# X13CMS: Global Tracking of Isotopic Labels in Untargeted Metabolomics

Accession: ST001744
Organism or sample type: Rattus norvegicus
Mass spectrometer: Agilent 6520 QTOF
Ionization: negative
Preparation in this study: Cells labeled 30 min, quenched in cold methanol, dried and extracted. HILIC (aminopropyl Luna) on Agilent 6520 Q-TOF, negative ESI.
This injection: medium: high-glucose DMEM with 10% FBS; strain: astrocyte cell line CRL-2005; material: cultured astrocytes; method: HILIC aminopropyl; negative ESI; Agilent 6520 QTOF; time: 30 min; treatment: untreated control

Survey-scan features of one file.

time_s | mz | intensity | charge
1205 | 1062.748 | 2.6e3 | -
1206 | 898.679 | 6.6e3 | -
1206 | 1014.600 | 6.5e3 | -
1206 | 779.778 | 4.7e3 | -
1206 | 954.652 | 4.2e3 | -
1206 | 900.672 | 4.0e3 | -
1206 | 637.795 | 2.4e3 | -
1207 | 896.690 | 7.7e3 | -
1207 | 1012.608 | 6.1e3 | -
1207 | 839.726 | 3.8e3 | -
1207 | 749.796 | 2.9e3 | -
1208 | 614.718 | 8.8e3 | -
1208 | 894.712 | 5.0e3 | -
1208 | 1016.586 | 4.9e3 | -
1208 | 812.674 | 2.7e3 | -
1208 | 841.674 | 2.6e3 | -
1208 | 500.796 | 2.5e3 | -
1209 | 842.687 | 4.3e3 | -
1209 | 726.710 | 3.7e3 | -
1209 | 1010.618 | 3.4e3 | -
1209 | 1072.557 | 3.0e3 | -
1209 | 783.683 | 2.9e3 | -
1209 | 959.562 | 2.8e3 | -
1209 | 695.749 | 2.6e3 | -
1210 | 668.686 | 1.0e4 | -
1210 | 498.801 | 8.0e3 | -
1210 | 725.729 | 3.2e3 | -
1210 | 98.967 | 3.0e3 | -
1210 | 752.768 | 3.0e3 | -
1210 | 872.601 | 2.4e3 | -
1211 | 723.796 | 3.2e3 | -
1211 | 929.580 | 2.5e3 | -
1211 | 1074.542 | 2.5e3 | -
1212 | 492.810 | 1.2e4 | -
1212 | 248.043 | 3.2e3 | -
1212 | 753.723 | 3.0e3 | -
1212 | 189.036 | 2.8e3 | -
1212 | 814.656 | 2.5e3 | -
1213 | 731.618 | 3.1e3 | -
1213 | 785.633 | 2.6e3 | -
1213 | 961.496 | 2.6e3 | -
1213 | 694.745 | 2.5e3 | -
1214 | 261.053 | 9.5e3 | -
1214 | 218.102 | 5.9e3 | -
1214 | 844.563 | 5.5e3 | -
1214 | 608.727 | 5.0e3 | -
1214 | 699.661 | 4.8e3 | -
1214 | 845.553 | 4.0e3 | -
1214 | 759.615 | 3.9e3 | 1
1214 | 874.548 | 3.1e3 | -
1214 | 400.931 | 3.0e3 | -
1215 | 672.675 | 1.1e4 | -
1215 | 550.769 | 8.0e3 | -
1215 | 962.471 | 4.9e3 | 1
1215 | 784.600 | 4.8e3 | -
1215 | 932.516 | 3.1e3 | -
1215 | 961.477 | 2.9e3 | -
1215 | 850.495 | 2.8e3 | -
1215 | 901.575 | 2.5e3 | -
1216 | 610.724 | 1.2e4 | -
1216 | 674.665 | 5.2e3 | -
1216 | 616.714 | 4.0e3 | -
1216 | 757.619 | 4.0e3 | -
1216 | 698.659 | 3.6e3 | -
1216 | 756.694 | 2.7e3 | -
1217 | 726.648 | 7.9e3 | -
1217 | 900.526 | 6.0e3 | -
1217 | 263.046 | 4.4e3 | -
1217 | 558.755 | 3.6e3 | -
1217 | 934.485 | 3.5e3 | 1
1217 | 727.639 | 3.4e3 | -
1217 | 933.495 | 3.3e3 | -
1217 | 894.693 | 2.7e3 | -
1217 | 374.847 | 2.4e3 | -
1218 | 846.551 | 7.0e3 | -
1218 | 964.459 | 4.9e3 | -
1218 | 882.522 | 4.8e3 | -
1218 | 700.655 | 4.2e3 | -
1218 | 1078.389 | 4.2e3 | 1
1218 | 758.618 | 4.1e3 | -
1218 | 884.521 | 4.1e3 | -
1218 | 792.579 | 3.2e3 | -
1218 | 785.600 | 3.1e3 | -
1218 | 671.676 | 3.0e3 | -
1218 | 702.643 | 2.8e3 | -
1219 | 786.597 | 9.6e3 | 1
1219 | 1022.421 | 4.1e3 | -
1219 | 701.637 | 3.6e3 | -
1219 | 874.535 | 3.0e3 | -
1219 | 726.642 | 8.1e3 | -
1219 | 908.499 | 7.3e3 | -
1219 | 848.526 | 4.9e3 | -
1219 | 876.522 | 3.7e3 | -
1219 | 676.564 | 3.6e3 | -
1220 | 674.587 | 5.6e3 | -
1220 | 703.572 | 5.0e3 | -
1220 | 1080.381 | 4.4e3 | -
1220 | 1020.431 | 4.3e3 | -
1220 | 119.036 | 4.2e3 | -
1220 | 849.468 | 4.1e3 | -
1220 | 878.481 | 4.0e3 | -
1220 | 847.526 | 3.5e3 | -
1220 | 1024.411 | 3.1e3 | -
1220 | 960.488 | 3.1e3 | -
1220 | 1018.445 | 2.9e3 | -
1220 | 1139.344 | 2.5e3 | -
1220 | 992.449 | 2.4e3 | 1
1221 | 645.612 | 4.9e3 | -
1221 | 1136.349 | 4.3e3 | 1
1221 | 850.480 | 3.9e3 | -
1221 | 910.480 | 3.5e3 | -
1221 | 886.518 | 2.5e3 | -
1221 | 817.555 | 2.4e3 | -
1222 | 643.622 | 3.7e3 | -
1223 | 673.591 | 5.1e3 | -
1223 | 675.585 | 4.9e3 | -
1223 | 733.546 | 4.4e3 | -
1223 | 1140.333 | 4.3e3 | -
1223 | 907.451 | 3.4e3 | -
1223 | 881.437 | 3.1e3 | -
1223 | 818.500 | 2.7e3 | -
1224 | 880.491 | 4.4e3 | -
1224 | 731.552 | 4.2e3 | -
1224 | 1082.367 | 3.9e3 | -
1224 | 851.466 | 3.2e3 | -
1225 | 174.087 | 1.1e4 | -
1225 | 736.459 | 4.3e3 | -
1225 | 819.488 | 4.3e3 | -
1225 | 676.581 | 4.1e3 | -
1226 | 1138.341 | 4.9e3 | -
1226 | 820.482 | 4.8e3 | -
1226 | 734.523 | 3.7e3 | -
1226 | 909.415 | 3.1e3 | -
1226 | 905.485 | 2.5e3 | -
1227 | 908.479 | 5.9e3 | -
1227 | 821.476 | 5.0e3 | -
1227 | 644.612 | 4.7e3 | -
1227 | 704.563 | 4.5e3 | -
1227 | 879.448 | 4.3e3 | -
1227 | 878.444 | 4.0e3 | -
1227 | 877.473 | 3.4e3 | -
1227 | 960.471 | 2.9e3 | -
1227 | 735.515 | 2.7e3 | -
1228 | 702.572 | 4.5e3 | -
1228 | 705.561 | 3.7e3 | -
1228 | 881.417 | 3.1e3 | -
1228 | 878.519 | 2.9e3 | -
1228 | 847.499 | 2.6e3 | -
1228 | 1018.429 | 2.6e3 | -
1228 | 875.508 | 2.4e3 | -
1229 | 966.389 | 2.9e3 | 1
1229 | 294.841 | 2.8e3 | -
1230 | 36.967 | 1.1e4 | -
1230 | 646.600 | 4.3e3 | -
1230 | 210.064 | 4.2e3 | -
1230 | 907.428 | 3.4e3 | -
1230 | 647.605 | 3.3e3 | -
1230 | 701.605 | 2.8e3 | -
1230 | 965.405 | 2.4e3 | -
1231 | 790.457 | 6.3e3 | -
1231 | 732.542 | 5.1e3 | -
1231 | 851.450 | 3.3e3 | -
1231 | 784.588 | 3.3e3 | -
1231 | 1142.310 | 2.9e3 | -
1231 | 883.372 | 2.6e3 | -
1232 | 878.457 | 3.9e3 | -
1232 | 823.442 | 2.6e3 | -
1233 | 789.487 | 4.6e3 | -
1233 | 965.384 | 2.5e3 | -
1234 | 734.541 | 4.3e3 | -
1234 | 822.456 | 3.1e3 | -
1234 | 967.365 | 2.7e3 | -
1234 | 674.576 | 5.4e3 | -
1234 | 1114.274 | 2.5e3 | -
1235 | 964.435 | 2.8e3 | -
1236 | 793.459 | 4.4e3 | -
1236 | 735.537 | 2.8e3 | -
1237 | 937.408 | 2.5e3 | -
1238 | 790.437 | 7.2e3 | -
1239 | 791.471 | 5.6e3 | -
1239 | 706.555 | 2.4e3 | -
1240 | 798.413 | 1.1e4 | -
1240 | 970.295 | 4.6e3 | -
1240 | 647.597 | 2.8e3 | -
1240 | 880.521 | 2.5e3 | -
1240 | 1026.283 | 2.4e3 | -
1241 | 966.370 | 2.8e3 | -
1242 | 680.499 | 6.0e3 | 1
1243 | 883.358 | 3.7e3 | -
1244 | 738.457 | 5.6e3 | 1
1245 | 793.443 | 5.4e3 | -
1245 | 707.482 | 4.6e3 | -
1245 | 735.464 | 4.2e3 | -
1245 | 969.321 | 2.5e3 | -
1246 | 736.461 | 7.1e3 | -
1246 | 824.401 | 3.7e3 | -
1246 | 910.355 | 3.5e3 | -
1246 | 882.364 | 3.5e3 | -
1246 | 909.396 | 2.4e3 | -
1247 | 648.525 | 7.4e3 | -
1247 | 651.520 | 3.9e3 | 1
1247 | 881.385 | 3.1e3 | -
1247 | 908.437 | 2.7e3 | -
1247 | 788.530 | 2.6e3 | -
1248 | 705.486 | 3.1e3 | -
1249 | 647.528 | 6.0e3 | -
1249 | 617.548 | 4.6e3 | -
1249 | 823.407 | 3.7e3 | -
1250 | 709.480 | 2.8e3 | -
1250 | 96.968 | 8.7e3 | -
1250 | 616.550 | 6.2e3 | -
1250 | 589.567 | 6.0e3 | -
1250 | 646.529 | 3.8e3 | -
1250 | 674.580 | 2.9e3 | -
1251 | 618.546 | 1.2e4 | -
1251 | 506.623 | 1.1e4 | -
1251 | 968.307 | 3.9e3 | -
1251 | 764.441 | 3.6e3 | -
1251 | 914.333 | 2.8e3 | -
1252 | 649.523 | 7.0e3 | -
1252 | 767.436 | 3.4e3 | -
1253 | 679.501 | 4.0e3 | -
1253 | 674.512 | 3.5e3 | -
1253 | 645.596 | 2.7e3 | -
1253 | 850.417 | 2.7e3 | -
1254 | 498.635 | 8.2e3 | -
1254 | 650.521 | 5.4e3 | -
1254 | 737.460 | 4.5e3 | -
1254 | 708.481 | 3.9e3 | -
1254 | 1026.265 | 2.9e3 | -
1255 | 795.427 | 5.2e3 | -
1255 | 592.562 | 4.5e3 | -
1255 | 588.568 | 4.5e3 | -
1255 | 854.376 | 4.3e3 | -
1256 | 676.507 | 7.8e3 | -
1256 | 619.545 | 7.5e3 | -
1256 | 395.823 | 4.8e3 | -
1257 | 591.564 | 6.0e3 | -
1257 | 800.410 | 5.7e3 | -
1257 | 1030.250 | 3.1e3 | -
1257 | 884.356 | 2.9e3 | -
1257 | 856.374 | 2.7e3 | -
1257 | 843.497 | 2.7e3 | -
1257 | 711.038 | 2.6e3 | -
1257 | 802.408 | 2.5e3 | -
1257 | 768.434 | 2.5e3 | -
1258 | 852.383 | 4.5e3 | 1
1258 | 841.499 | 3.2e3 | -
1258 | 682.498 | 2.7e3 | -
1258 | 740.455 | 2.7e3 | -
1258 | 626.096 | 2.4e3 | -
1259 | 678.502 | 9.2e3 | -
1259 | 912.338 | 3.6e3 | -
1259 | 119.035 | 3.5e3 | -
1259 | 130.957 | 3.4e3 | -
1260 | 765.439 | 4.4e3 | -
1260 | 337.865 | 3.0e3 | -
1261 | 972.290 | 3.8e3 | -
1261 | 823.405 | 3.2e3 | -
1261 | 881.370 | 3.1e3 | -
1261 | 625.098 | 2.8e3 | -
1261 | 763.444 | 2.6e3 | -
1261 | 822.420 | 2.5e3 | -
1262 | 590.565 | 7.0e3 | -
1262 | 825.399 | 3.9e3 | -
1262 | 882.359 | 3.5e3 | -
1262 | 1028.255 | 3.3e3 | -
1262 | 971.294 | 2.7e3 | -
1263 | 689.609 | 4.2e3 | -
1263 | 797.421 | 3.6e3 | -
1263 | 684.055 | 2.4e3 | -
1264 | 186.037 | 5.7e3 | -
1264 | 687.611 | 4.5e3 | -
1264 | 277.910 | 5.1e3 | -
1264 | 335.868 | 2.6e3 | -
1264 | 107.045 | 2.5e3 | -
1264 | 788.474 | 2.4e3 | -
1265 | 569.698 | 3.3e3 | -
1265 | 451.784 | 2.9e3 | -
1265 | 509.742 | 2.9e3 | -
1265 | 515.734 | 2.9e3 | -
1265 | 573.693 | 2.4e3 | -
1266 | 397.820 | 3.5e3 | -
1266 | 74.961 | 2.7e3 | -
1266 | 826.398 | 2.7e3 | -
1267 | 163.991 | 9.1e3 | -
1267 | 624.538 | 2.8e3 | -
1267 | 633.648 | 2.6e3 | -
1268 | 863.483 | 8.0e3 | -
1268 | 219.951 | 6.9e3 | -
1268 | 629.653 | 5.9e3 | -
1268 | 279.907 | 5.2e3 | -
1268 | 511.740 | 5.1e3 | -
1268 | 513.737 | 5.1e3 | -
1268 | 221.948 | 4.9e3 | -
1268 | 867.478 | 4.2e3 | -
1268 | 766.437 | 3.9e3 | -
1268 | 571.695 | 3.8e3 | -
1268 | 685.613 | 3.3e3 | -
1269 | 556.595 | 5.8e3 | -
1269 | 631.650 | 4.8e3 | -
1269 | 713.033 | 3.2e3 | -
1269 | 393.826 | 2.9e3 | -
1269 | 839.502 | 2.7e3 | -
1270 | 865.480 | 6.6e3 | -
1270 | 859.489 | 4.2e3 | -
1271 | 453.781 | 5.3e3 | -
1271 | 455.779 | 5.1e3 | -
1271 | 712.036 | 3.5e3 | -
1271 | 683.057 | 2.7e3 | -
1271 | 1026.260 | 2.6e3 | -
1271 | 624.099 | 2.5e3 | -
1271 | 887.908 | 2.5e3 | 1
1272 | 627.655 | 5.4e3 | -
1273 | 223.039 | 1.1e4 | -
1273 | 646.537 | 3.5e3 | -
1273 | 274.790 | 3.4e3 | -
1274 | 861.486 | 6.8e3 | -
1274 | 714.033 | 2.6e3 | -
1277 | 210.929 | 5.4e3 | -
1277 | 705.494 | 3.0e3 | -
1278 | 677.506 | 4.8e3 | -
1279 | 208.933 | 1.1e4 | -
1280 | 732.468 | 2.3e3 | 1
1281 | 593.561 | 2.7e3 | -
1282 | 214.835 | 3.3e3 | -
1282 | 563.584 | 2.6e3 | -
1286 | 390.707 | 3.7e3 | -
1287 | 440.677 | 9.3e3 | -
1287 | 561.586 | 4.7e3 | -
1287 | 503.630 | 3.5e3 | -
1288 | 448.665 | 7.3e3 | -
1288 | 501.638 | 3.5e3 | -
1289 | 388.710 | 1.0e4 | -
1289 | 787.473 | 4.5e3 | 1
1289 | 332.749 | 2.9e3 | -
1290 | 532.606 | 3.0e3 | -
1290 | 786.507 | 2.6e3 | -
1290 | 530.610 | 2.5e3 | -
1291 | 566.579 | 5.4e3 | -
1291 | 508.621 | 3.9e3 | -
1291 | 559.591 | 3.4e3 | -
1292 | 330.752 | 1.1e4 | -
1292 | 382.719 | 8.7e3 | -
1292 | 789.470 | 5.5e3 | -
1292 | 533.606 | 2.4e3 | -
1293 | 784.510 | 3.2e3 | -
1293 | 531.609 | 2.9e3 | -
1293 | 497.674 | 2.6e3 | -
1297 | 131.045 | 5.8e3 | -
1299 | 568.576 | 2.5e3 | -
1299 | 627.532 | 2.4e3 | -
1300 | 808.397 | 5.8e3 | -
1300 | 806.401 | 3.2e3 | -
1302 | 812.391 | 7.6e3 | -
1302 | 598.549 | 2.5e3 | -
1303 | 810.393 | 7.6e3 | -
1303 | 814.391 | 5.2e3 | -
1303 | 636.517 | 4.4e3 | 1
1303 | 214.029 | 3.1e3 | -
1303 | 269.977 | 2.7e3 | -
1303 | 803.439 | 2.4e3 | -
1304 | 576.561 | 1.1e4 | 1
1304 | 522.597 | 4.7e3 | -
1304 | 634.520 | 3.7e3 | 1
1304 | 694.476 | 3.1e3 | 1
1304 | 572.567 | 2.6e3 | -
1304 | 816.398 | 2.5e3 | -
1304 | 119.037 | 2.4e3 | -
1305 | 462.642 | 7.4e3 | -
1305 | 574.565 | 7.0e3 | 1
1305 | 404.684 | 5.0e3 | -
1305 | 464.638 | 3.6e3 | -
1305 | 692.479 | 2.5e3 | 1
1305 | 632.523 | 2.4e3 | -
1306 | 518.603 | 1.1e4 | -
1306 | 520.600 | 9.7e3 | -
1306 | 516.606 | 8.8e3 | -
1306 | 400.690 | 7.8e3 | -
1306 | 402.686 | 7.4e3 | -
1306 | 580.555 | 5.6e3 | -
1306 | 828.366 | 5.5e3 | -
1306 | 346.726 | 4.0e3 | -
1306 | 582.554 | 2.4e3 | -
1306 | 832.373 | 2.4e3 | -
1307 | 460.645 | 1.1e4 | -
1307 | 458.648 | 8.9e3 | -
1307 | 826.367 | 6.1e3 | -
1307 | 456.651 | 4.0e3 | -
1307 | 830.364 | 3.9e3 | -
1308 | 344.729 | 8.3e3 | -
1308 | 824.373 | 4.6e3 | -
1308 | 398.692 | 3.3e3 | -
1308 | 514.609 | 2.9e3 | -
1309 | 592.536 | 8.7e3 | -
1309 | 532.580 | 6.1e3 | -
1309 | 590.539 | 6.1e3 | -
1309 | 844.339 | 4.9e3 | -
1309 | 596.529 | 4.6e3 | -
1309 | 846.339 | 3.6e3 | -
